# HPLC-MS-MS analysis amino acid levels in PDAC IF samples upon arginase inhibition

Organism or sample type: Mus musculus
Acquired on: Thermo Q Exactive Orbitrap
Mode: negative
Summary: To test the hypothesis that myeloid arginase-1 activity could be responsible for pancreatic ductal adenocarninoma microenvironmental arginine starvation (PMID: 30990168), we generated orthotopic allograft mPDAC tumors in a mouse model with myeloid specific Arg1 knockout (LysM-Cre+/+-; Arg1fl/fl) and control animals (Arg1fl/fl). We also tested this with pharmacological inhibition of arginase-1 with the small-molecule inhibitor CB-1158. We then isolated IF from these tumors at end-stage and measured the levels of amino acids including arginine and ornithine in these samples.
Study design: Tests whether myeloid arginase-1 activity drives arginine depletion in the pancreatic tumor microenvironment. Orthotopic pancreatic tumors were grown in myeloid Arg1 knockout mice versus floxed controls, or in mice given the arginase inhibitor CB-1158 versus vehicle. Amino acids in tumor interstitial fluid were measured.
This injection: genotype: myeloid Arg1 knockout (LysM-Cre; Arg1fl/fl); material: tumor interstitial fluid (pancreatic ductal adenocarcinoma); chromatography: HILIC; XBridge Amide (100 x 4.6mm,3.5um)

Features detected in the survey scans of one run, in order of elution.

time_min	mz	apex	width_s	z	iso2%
7.88	196.0727	1.8e5	9	-	-
7.88	297.9728	9.9e4	9	-	-
7.88	120.0788	6.9e4	16	-	-
7.88	193.0238	6.8e4	6	-	-
7.88	190.0723	4.7e4	7	-	-
7.88	206.0669	4.0e4	26	-	-
7.90	121.0822	7.8e5	13	-	-
7.90	123.9991	5.8e5	13	-	-
7.90	123.9904	4.1e5	6	-	-
7.90	124.2952	3.5e5	13	-	-
7.90	322.0466	3.4e5	7	-	-
7.90	361.0924	3.1e5	9	-	-
7.90	134.0282	2.0e5	14	-	-
7.90	304.0343	1.9e5	6	-	-
7.90	117.0691	1.4e5	11	-	-
7.90	305.0452	1.4e5	9	-	-
7.90	132.0303	1.2e5	14	-	-
7.90	166.0291	1.1e5	10	-	-
7.90	191.9949	9.6e4	17	-	-
7.90	161.0091	8.4e4	54	-	-
7.90	280.2364	7.8e4	83	-	-
7.90	115.8108	7.3e4	10	-	-
7.90	90.0304	7.1e4	10	-	-
7.90	185.0821	5.1e4	27	-	-
7.90	236.0208	4.3e4	14	-	-
7.93	206.0104	8.1e5	17	-	-
7.93	271.0038	7.6e5	14	-	-
7.93	173.0568	4.1e5	9	-	-
7.93	298.0238	3.6e5	16	-	-
7.93	253.0929	2.1e5	16	-	-
7.93	134.8947	2.0e5	6	-	-
7.93	288.9746	1.6e5	14	-	-
7.93	273.0001	1.0e5	13	-	-
7.93	411.9931	9.0e4	13	-	-
7.93	297.2435	7.7e4	44	-	-
7.93	315.0506	6.8e4	13	-	-
7.93	199.9696	6.5e4	6	-	-
7.93	193.0353	5.2e4	10	-	-
7.93	292.0351	4.4e4	6	-	-
7.95	89.0473	4.7e5	20	-	-
7.95	499.0513	2.8e5	8	-	-
7.95	124.6529	2.6e5	8	-	-
7.95	123.3669	2.6e5	10	-	-
7.95	106.9808	1.6e5	11	-	-
7.95	250.0198	1.6e5	10	-	-
7.95	125.9983	1.3e5	7	-	-
7.95	116.1054	1.1e5	15	-	-
7.95	81.9531	8.3e4	10	-	-
7.95	63.9618	5.7e4	10	-	-
7.95	62.2569	5.7e4	7	-	-
7.97	131.0461	3.3e5	10	-	-
7.97	374.0372	2.9e5	10	-	-
7.97	181.0289	2.0e5	10	-	-
7.97	352.1220	1.8e5	14	-	-
7.97	163.0249	1.7e5	33	-	-
7.97	334.0815	1.5e5	13	-	-
7.97	297.0467	1.4e5	11	-	-
7.97	254.0341	1.0e5	16	-	-
7.97	128.0072	8.9e4	10	-	-
7.97	122.0329	8.7e4	34	-	-
7.97	207.9687	5.9e4	13	-	-
7.97	203.0926	4.2e4	5	-	-
8.00	221.9843	6.1e5	18	-	-
8.00	124.2977	5.0e5	4	-	-
8.00	173.0820	4.0e5	10	-	-
8.00	306.0865	3.8e5	11	-	-
8.00	193.0717	1.1e5	11	-	-
8.00	174.0408	1.1e5	11	-	-
8.00	259.1299	1.0e5	11	-	-
8.00	287.1282	9.1e4	13	-	-
8.02	124.0454	8.0e5	7	-	-
8.02	124.0148	4.9e5	11	-	-
8.02	175.0156	4.5e5	10	-	-
8.02	92.0345	2.0e5	30	-	-
8.02	175.0134	1.9e5	8	-	-
8.02	279.0357	8.8e4	11	-	-
8.04	121.0295	7.9e5	78	-	-
8.04	319.0480	1.5e5	7	-	-
8.04	317.1091	1.3e5	7	-	-
8.04	234.0337	9.8e4	10	-	-
8.04	359.0430	9.3e4	6	-	-
8.04	212.9986	7.3e4	10	-	-
8.04	114.0890	7.1e4	11	-	-
8.04	287.9812	5.0e4	11	-	-
8.07	159.0299	6.4e5	10	-	-
8.07	226.0124	6.3e5	8	-	-
8.07	281.0514	4.2e5	8	-	-
8.07	309.0465	4.0e5	7	-	-
8.07	211.0014	3.7e5	10	-	-
8.07	128.0717	3.6e5	14	-	-
8.07	175.2681	2.6e5	9	-	-
8.07	228.0093	2.0e5	10	-	-
8.07	370.0585	1.3e5	8	-	-
8.07	196.0590	1.2e5	11	-	-
8.07	341.0729	1.2e5	7	-	-
8.07	365.0367	1.1e5	7	-	-
8.07	325.0950	1.1e5	8	-	-
8.07	385.0625	1.0e5	7	-	-
8.07	171.1028	9.6e4	72	-	-
8.07	326.0733	8.7e4	6	-	-
8.07	173.9503	4.9e4	7	-	-
8.07	200.0200	4.7e4	10	-	-
8.09	190.0357	5.1e5	9	-	-
8.09	123.9023	5.0e5	9	-	-
8.09	254.0154	4.1e5	9	-	-
8.09	383.0472	2.5e5	9	-	-
8.09	119.0667	2.4e5	11	-	-
8.09	263.0408	2.2e5	8	-	-
8.09	421.0757	2.1e5	6	-	-
8.09	159.0663	2.1e5	18	-	-
8.09	125.9002	1.9e5	7	-	-
8.09	323.0789	1.8e5	7	-	-
8.09	135.0244	1.7e5	6	-	-
8.09	68.0142	1.4e5	84	-	-
8.09	323.0622	1.4e5	7	-	-
8.09	203.0826	1.4e5	13	-	-
8.09	236.0047	1.3e5	7	-	-
8.09	293.0512	1.2e5	7	-	-
8.09	115.0532	1.1e5	10	-	-
8.09	337.9955	1.0e5	6	-	-
8.09	105.0457	9.4e4	30	-	-
8.09	185.0568	9.3e4	10	-	-
8.09	127.8973	9.3e4	9	-	-
8.09	271.1034	9.3e4	11	-	-
8.09	189.0041	9.2e4	9	-	-
8.09	94.9250	6.5e4	9	-	-
8.09	134.9870	6.5e4	9	-	-
8.11	315.0934	8.0e5	7	1	-
8.11	174.0171	7.7e5	13	-	-
8.11	112.9880	5.5e5	11	-	-
8.11	305.0516	4.3e5	6	-	-
8.11	219.0454	3.7e5	11	-	-
8.11	89.2009	3.0e5	10	-	-
8.11	114.9363	2.4e5	10	-	-
8.11	292.0356	1.7e5	8	-	-
8.11	241.0927	1.4e5	11	-	-
8.11	174.7804	1.2e5	10	-	-
8.11	116.9346	1.0e5	10	-	-
8.11	290.0883	9.7e4	7	-	-
8.11	355.0902	8.2e4	9	-	-
8.11	348.0877	7.9e4	13	-	-
8.11	212.0331	7.9e4	14	-	-
8.11	202.0725	5.7e4	10	-	-
8.11	100.0038	5.1e4	26	-	-
8.11	157.0870	5.1e4	9	-	-
8.14	294.1195	6.6e5	10	1	-
8.14	353.0963	4.1e5	9	-	-
8.14	353.0729	2.7e5	7	-	-
8.14	300.1332	1.8e5	10	-	-
8.14	303.0358	1.8e5	9	-	-
8.14	157.0619	1.7e5	11	-	-
8.14	369.1213	1.4e5	9	-	-
8.14	337.0779	9.7e4	13	-	-
8.14	296.1353	9.4e4	16	-	-
8.14	201.0519	7.4e4	24	-	-
8.14	251.0409	5.8e4	10	-	-
8.16	179.0452	1.7e5	13	-	-
8.16	337.1254	1.3e5	7	-	-
8.16	311.0985	1.1e5	10	-	-
8.16	364.0923	9.0e4	10	-	-
8.16	116.9286	6.4e4	17	-	-
8.16	345.1040	4.5e4	11	-	-
8.19	169.0080	3.2e5	13	-	-
8.19	264.0578	2.7e5	11	-	-
8.19	99.0450	2.2e5	11	-	-
8.19	98.0069	2.2e5	13	-	-
8.19	341.1093	2.0e5	9	-	-
8.19	179.3074	1.3e5	14	-	-
8.19	457.1703	1.3e5	7	-	-
8.19	266.0549	1.1e5	8	-	-
8.19	172.9581	9.0e4	16	-	-
8.19	222.1110	7.9e4	6	-	-
8.19	326.0588	7.8e4	10	-	-
8.19	128.7132	6.7e4	11	-	-
8.19	215.3636	6.5e4	10	-	-
8.19	165.0752	6.3e4	34	-	-
8.19	214.7008	4.9e4	7	-	-
8.21	125.0244	7.7e5	11	1	-
8.21	242.0518	7.7e5	14	-	-
8.21	337.0544	6.2e5	13	-	-
8.21	102.0559	5.7e5	14	-	-
8.21	95.0138	5.1e5	12	-	-
8.21	275.0537	4.6e5	10	-	-
8.21	366.1096	4.1e5	9	-	-
8.21	347.0848	4.0e5	7	-	-
8.21	222.0617	3.4e5	13	-	-
8.21	321.0807	3.3e5	13	1	-
8.21	107.0350	2.1e5	12	-	-
8.21	132.9465	2.0e5	23	-	-
8.21	168.0185	1.8e5	9	-	-
8.21	277.0519	1.5e5	16	-	-
8.21	335.0497	1.5e5	7	-	-
8.21	81.0348	1.0e5	9	-	-
8.21	310.1509	1.0e5	7	-	-
8.21	282.1194	8.9e4	10	-	-
8.21	325.1144	8.8e4	10	-	-
8.21	261.0592	8.7e4	11	-	-
8.21	323.1097	7.7e4	7	-	-
8.21	128.3395	6.8e4	7	-	-
8.21	178.8071	5.0e4	9	-	-
8.23	209.0303	7.9e5	16	-	-
8.23	218.0670	4.0e5	9	-	-
8.23	371.0835	3.6e5	16	1	-
8.23	187.1092	1.6e5	7	-	-
8.23	193.0356	1.4e5	13	-	-
8.23	283.1034	1.3e5	13	-	-
8.23	205.0528	1.3e5	13	-	-
8.23	152.9864	1.3e5	9	-	-
8.23	197.0220	1.1e5	17	-	-
8.23	277.0331	1.0e5	12	-	-
8.23	255.0721	8.1e4	10	-	-
8.23	130.9987	7.1e4	20	-	-
8.23	223.9971	7.0e4	9	-	-
8.26	83.0142	3.7e5	19	-	-
8.26	97.0294	1.4e5	13	-	-
8.26	178.8037	1.1e5	12	-	-
8.26	189.0768	6.1e4	38	-	-
8.26	234.0256	5.6e4	7	-	-
8.26	155.0463	5.2e4	27	-	-
8.26	127.0401	4.4e4	24	-	-
8.26	112.9224	3.6e4	13	-	-
8.28	197.0067	2.0e5	7	-	-
8.28	286.0602	1.9e5	9	-	-
8.28	429.1269	1.7e5	11	-	-
8.28	245.1141	1.0e5	14	-	-
8.28	212.9808	9.7e4	7	-	-
8.28	204.0516	8.4e4	7	-	-
8.28	159.0775	7.4e4	17	-	-
8.28	101.0199	6.9e4	13	-	-
8.28	267.0719	6.5e4	19	-	-
8.28	338.0582	5.6e4	12	-	-
8.28	157.0139	5.0e4	10	-	-
8.30	383.1004	6.5e5	7	1	-
8.30	340.0589	2.3e5	9	-	-
8.30	382.1044	1.5e5	6	-	-
8.30	330.0770	1.5e5	9	-	-
8.30	195.6211	1.4e5	10	-	-
8.30	191.0562	1.3e5	24	-	-
8.30	178.5568	1.1e5	12	-	-
8.30	257.0432	8.9e4	10	-	-
8.30	283.0296	8.2e4	14	-	-
8.30	207.0145	7.1e4	11	-	-
8.30	140.9862	7.1e4	33	-	-
8.30	126.0561	4.3e4	18	-	-
8.33	238.0933	4.7e5	14	-	-
8.33	207.0510	3.3e5	31	-	-
8.33	356.0327	2.0e5	7	-	-
8.33	117.0321	1.5e5	11	-	-
8.33	112.0405	1.3e5	93	-	-
8.33	89.4175	7.7e4	17	-	-
8.33	136.8917	5.4e4	10	-	-
8.33	148.9915	5.2e4	6	-	-
8.33	124.0196	4.9e4	14	-	-
8.33	149.0607	3.8e4	11	-	-
8.33	140.9714	3.4e4	13	-	-
8.35	221.0667	6.6e5	17	1	-
8.35	127.0013	5.4e5	20	-	-
8.35	116.9850	4.1e5	13	-	-
8.35	391.1096	4.0e5	7	-	-
8.35	288.0760	2.9e5	14	-	-
8.35	117.0054	2.3e5	7	-	-
8.35	387.0784	2.1e5	11	-	-
8.35	399.0958	1.3e5	6	-	-
8.35	195.3367	1.2e5	10	-	-
8.35	136.9913	1.2e5	16	-	-
8.35	231.0625	1.1e5	8	-	-
8.35	214.9971	1.0e5	16	-	-
8.35	435.1361	9.7e4	11	-	-
8.35	94.9251	9.7e4	8	-	-
8.35	132.8679	9.3e4	17	-	-
8.35	134.9436	9.2e4	31	-	-
8.35	147.0232	8.8e4	11	-	-
8.35	92.0256	7.4e4	91	-	-
8.35	158.9951	6.7e4	13	-	-
8.35	180.0878	5.8e4	23	-	-
8.35	310.1152	5.5e4	10	-	-
8.35	157.0870	4.9e4	8	-	-
8.35	120.0269	4.6e4	8	-	-
8.35	73.0128	4.6e4	8	-	-
8.35	283.0670	4.5e4	8	-	-
8.37	279.2329	3.0e5	97	-	-
8.37	117.1520	2.6e5	10	-	-
8.37	199.0223	2.0e5	8	-	-
8.37	116.4311	1.3e5	10	-	-
8.37	117.6117	1.3e5	5	-	-
8.37	134.8947	1.1e5	11	-	-
8.37	143.0213	8.0e4	20	-	-
8.37	194.7642	8.0e4	16	-	-
8.37	205.9898	7.3e4	8	-	-
8.37	293.0280	6.2e4	8	-	-
8.37	341.0723	3.5e4	11	-	-
8.37	206.0665	3.1e4	8	-	-
8.40	268.1037	2.0e5	11	-	-
8.40	195.1262	1.3e5	17	-	-
8.40	125.8998	1.0e5	14	-	-
8.40	156.0014	8.0e4	64	-	-
8.40	190.0155	8.0e4	7	-	-
8.40	139.0512	5.8e4	14	-	-
8.40	327.0938	3.3e4	7	-	-
8.42	63.9624	2.2e5	13	-	-
8.42	116.7563	1.3e5	6	-	-
8.42	89.0145	1.2e5	13	-	-
8.42	89.0372	1.1e5	8	-	-
8.42	105.0457	1.0e5	38	-	-
8.42	156.0303	8.6e4	11	-	-
8.42	146.9819	7.6e4	10	-	-
8.42	149.9946	6.8e4	16	-	-
8.42	198.0718	5.6e4	7	-	-
8.42	130.9572	4.8e4	11	-	-
8.44	170.0435	5.3e5	11	-	-
8.44	173.0931	4.6e5	11	-	-
8.44	309.0463	4.1e5	7	-	-
8.44	186.0174	3.3e5	13	-	-
8.44	310.1255	2.7e5	10	-	-
8.44	158.9119	1.7e5	17	-	-
8.44	291.0357	1.3e5	6	-	-
8.44	261.0728	8.9e4	13	-	-
8.44	195.0871	8.7e4	26	-	-
8.44	210.9829	7.4e4	10	-	-
8.44	117.6125	7.2e4	8	-	-
8.44	167.8775	5.6e4	11	-	-
8.44	127.8975	4.3e4	7	-	-
8.44	250.1296	3.7e4	9	-	-
8.44	123.0087	3.6e4	10	-	-
8.47	228.0391	3.6e5	13	-	-
8.47	89.0473	2.4e5	27	-	-
8.47	196.0745	1.8e5	10	-	-
8.47	160.9115	1.6e5	16	-	-
8.47	206.1033	1.6e5	10	-	-
8.47	365.1357	1.4e5	13	-	-
8.47	117.0557	1.3e5	37	-	-
8.47	114.0196	1.2e5	11	-	-
8.47	249.1455	1.2e5	10	-	-
8.47	188.0207	1.1e5	10	-	-
8.47	248.9733	9.9e4	14	-	-
8.47	203.9947	9.1e4	10	-	-
8.47	134.8654	6.2e4	11	-	-
8.47	127.0150	6.1e4	24	-	-
8.47	98.9667	3.8e4	10	-	-
8.49	291.1673	2.9e5	9	-	-
8.49	283.1135	1.6e5	9	-	-
8.49	299.0876	1.5e5	10	-	-
8.49	96.9696	1.4e5	10	-	-
8.49	135.9710	6.9e4	7	-	-
8.49	86.0251	4.4e4	16	-	-
8.52	298.1145	3.4e5	7	-	-
8.52	160.0252	2.3e5	9	-	-
8.52	89.0374	2.3e5	14	-	-
8.52	303.1250	1.4e5	6	-	-
8.52	166.0146	1.1e5	10	-	-
8.52	168.0360	1.1e5	7	-	-
8.52	253.0499	8.8e4	10	-	-
8.52	62.0213	8.0e4	10	-	-
8.52	226.0502	6.7e4	9	-	-
8.52	138.9707	6.0e4	7	-	-
8.52	297.1086	6.0e4	7	-	-
8.52	241.0919	6.0e4	10	-	-
8.52	228.0645	5.3e4	9	-	-
8.52	288.1203	5.2e4	7	-	-
8.52	180.0376	3.3e4	11	-	-
8.54	88.0435	5.4e5	13	-	-
8.54	212.0653	5.3e5	11	-	-
8.54	261.1315	4.7e5	9	-	-
8.54	72.9932	3.2e5	6	-	-
8.54	166.0389	2.7e5	9	-	-
8.54	88.1272	2.1e5	10	-	-
8.54	88.0190	2.0e5	6	-	-
8.54	131.0592	1.9e5	10	-	-
8.54	88.0313	1.7e5	13	-	-
8.54	130.0576	1.4e5	10	-	-
8.54	87.9535	1.2e5	11	-	-
8.54	122.0248	1.2e5	43	-	-
8.54	87.6570	1.1e5	10	-	-
8.54	88.4266	1.1e5	10	-	-
8.54	200.0541	9.5e4	11	-	-
8.54	249.0550	9.1e4	9	-	-
8.54	271.1022	7.7e4	6	-	-
8.54	297.2436	7.5e4	14	-	-
8.54	253.0565	7.3e4	7	-	-
8.54	130.1023	6.2e4	7	-	-
8.54	279.1562	6.1e4	6	-	-
8.54	287.0764	5.6e4	7	-	-
8.54	205.0646	5.6e4	7	-	-
8.57	345.1434	5.2e5	8	-	-
8.57	122.0581	4.0e5	13	-	-
8.57	132.8522	3.0e5	6	-	-
8.57	88.0628	2.7e5	10	-	-
8.57	132.3019	2.1e5	11	-	-
8.57	130.0674	1.4e5	7	-	-
8.57	87.8685	1.3e5	7	-	-
8.57	133.0655	1.1e5	13	-	-
8.57	91.0442	1.1e5	14	-	-
8.57	216.0280	1.0e5	6	-	-
8.57	88.2128	8.7e4	11	-	-
8.57	328.0586	8.2e4	11	-	-
8.57	249.1205	8.0e4	8	-	-
8.57	118.0858	7.2e4	13	-	-
8.57	88.0340	7.0e4	10	-	-
8.59	133.0301	2.2e5	11	-	-
8.59	122.0645	1.0e5	14	-	-
